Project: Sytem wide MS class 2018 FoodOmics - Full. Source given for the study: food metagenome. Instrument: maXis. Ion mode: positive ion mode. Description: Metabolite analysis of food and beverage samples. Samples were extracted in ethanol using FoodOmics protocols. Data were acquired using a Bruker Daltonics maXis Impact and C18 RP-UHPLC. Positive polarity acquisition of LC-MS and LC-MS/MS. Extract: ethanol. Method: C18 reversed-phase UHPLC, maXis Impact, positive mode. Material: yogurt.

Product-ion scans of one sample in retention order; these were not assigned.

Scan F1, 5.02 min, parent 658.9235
major [above 50% of base peak]: m/z 188.080; 205.108; 251.163; 292.144; 364.253; 574.400
moderate [10-50%]: m/z 86.103; 159.100; 166.071; 183.159; 211.155; 216.109; 223.167; 234.136; 242.163; 252.166; 293.148; 308.215; 324.246; 336.233; 365.256; 376.217; 402.199; 421.302; 452.310; 461.312; 534.394; 546.405; 575.404
minor [below 10%]: m/z 110.078; 189.085; 206.111; 246.137; 336.734; 420.209; 506.397

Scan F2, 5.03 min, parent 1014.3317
major [above 50% of base peak]: m/z 341.199
moderate [10-50%]: m/z 244.142; 342.201
minor [below 10%]: m/z 120.088; 147.084; 187.153; 217.143; 245.144; 296.178; 395.250; 488.279; 526.296

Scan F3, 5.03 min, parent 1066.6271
major [above 50% of base peak]: m/z 245.126; 341.200
moderate [10-50%]: m/z 120.087; 147.083; 173.138; 197.139; 201.134; 244.142; 246.132; 296.214; 300.204; 342.201; 455.288; 583.354; 584.354; 638.383; 827.471; 1032.658
minor [below 10%]: m/z 169.144; 227.113; 284.174; 302.189; 308.213; 340.183; 343.206; 395.283; 409.262; 453.273; 472.317; 488.272; 537.335; 555.358; 620.375; 639.387; 682.425; 828.482

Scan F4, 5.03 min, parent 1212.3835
major [above 50% of base peak]: m/z 245.126
moderate [10-50%]: m/z 341.202; 342.200; 360.211; 455.285; 583.355; 584.353; 638.385; 827.472; 828.476; 1032.667
minor [below 10%]: m/z 136.085; 197.139; 209.102; 246.130; 263.150; 308.213; 339.220; 340.184; 355.180; 356.160; 373.190; 427.290; 456.294; 472.315; 486.297; 555.352; 682.422; 834.521; 888.016; 933.589; 1033.660

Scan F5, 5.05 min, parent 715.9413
major [above 50% of base peak]: m/z 188.079; 292.142; 365.209; 478.298
moderate [10-50%]: m/z 86.101; 110.077; 159.099; 183.157; 205.106; 211.153; 242.160; 251.161; 293.145; 324.242; 347.198; 366.212; 393.254; 393.755; 402.194; 450.301; 452.306; 479.301; 688.443; 689.445
minor [below 10%]: m/z 101.076; 198.097; 206.110; 216.107; 223.165; 246.134; 403.187; 420.206; 421.299; 449.799; 506.342; 575.355

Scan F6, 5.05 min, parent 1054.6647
major [above 50% of base peak]: m/z 292.142; 647.368; 1054.666
moderate [10-50%]: m/z 136.082; 181.105; 183.157; 199.189; 211.153; 227.185; 231.180; 258.120; 390.257; 405.232; 407.285; 421.190; 441.326; 518.318; 519.319; 534.277; 619.373; 648.370; 730.984; 843.498; 939.081; 939.577; 956.586; 996.121
minor [below 10%]: m/z 197.136; 293.144; 324.242; 442.330; 484.297; 898.589; 940.076; 995.621; 996.625

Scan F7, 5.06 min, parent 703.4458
major [above 50% of base peak]: m/z 136.082; 199.189; 227.185; 231.181; 292.141
moderate [10-50%]: m/z 70.069; 86.102; 169.141; 181.105; 183.157; 197.137; 200.192; 211.154; 228.188; 230.125; 232.183; 249.170; 258.119; 275.113; 293.145; 324.240; 390.257; 404.161; 405.230; 407.285; 421.191; 422.193; 518.319; 534.275; 647.367; 648.371; 683.424
minor [below 10%]: m/z 264.145; 310.225; 410.271; 535.280

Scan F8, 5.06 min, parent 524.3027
major [above 50% of base peak]: m/z 120.086; 171.084; 183.157; 219.089; 339.217; 410.257
moderate [10-50%]: m/z 86.102; 101.076; 132.108; 153.072; 172.115; 184.160; 200.113; 211.153; 228.180; 242.160; 245.197; 247.086; 340.220; 344.141; 347.187; 411.260
minor [below 10%]: m/z 70.071; 104.059; 121.090; 126.061; 155.089; 159.066; 172.086; 191.125; 219.121; 233.176; 311.223; 330.159; 382.263; 457.230

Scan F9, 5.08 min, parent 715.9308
major [above 50% of base peak]: m/z 365.204; 478.290; 688.433
moderate [10-50%]: m/z 110.075; 159.096; 183.156; 188.076; 205.103; 211.150; 216.106; 242.158; 251.158; 292.139; 293.141; 324.237; 347.193; 366.204; 393.250; 393.751; 402.186; 450.294; 479.295; 689.434
minor [below 10%]: m/z 86.099; 131.123; 189.079; 223.161; 246.129; 308.206; 420.199; 421.294; 452.299; 506.336; 570.367; 575.347; 576.344

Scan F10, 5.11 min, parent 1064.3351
major [above 50% of base peak]: m/z 341.191
moderate [10-50%]: m/z 173.133; 244.135; 342.194
minor [below 10%]: m/z 120.085; 147.081; 201.129; 245.138; 284.168; 302.179; 395.237; 488.263; 526.284

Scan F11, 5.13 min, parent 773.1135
major [above 50% of base peak]: m/z 200.144; 227.107; 583.338
moderate [10-50%]: m/z 120.084; 150.062; 155.122; 169.138; 183.119; 197.134; 199.113; 201.147; 228.140; 245.135; 249.133; 308.204; 314.195; 326.180; 342.190; 358.222; 368.214; 409.254; 427.282; 455.276; 456.280; 467.284; 472.302; 475.235; 476.237; 486.284; 537.317; 555.341; 584.342; 620.356; 638.368; 639.368; 682.408

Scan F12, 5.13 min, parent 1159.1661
major [above 50% of base peak]: m/z 475.234; 1057.565
moderate [10-50%]: m/z 227.108; 326.179; 455.276; 476.237; 583.338; 584.341; 638.366; 865.498; 1032.634; 1058.567; 1059.566
minor [below 10%]: m/z 199.113; 228.111; 249.133; 298.184; 308.205; 327.184; 342.190; 409.254; 472.305; 477.234; 537.318; 555.341; 585.284; 603.296; 639.370; 809.436; 866.501; 908.510; 909.514; 933.562; 1033.636; 1060.571; 1156.637
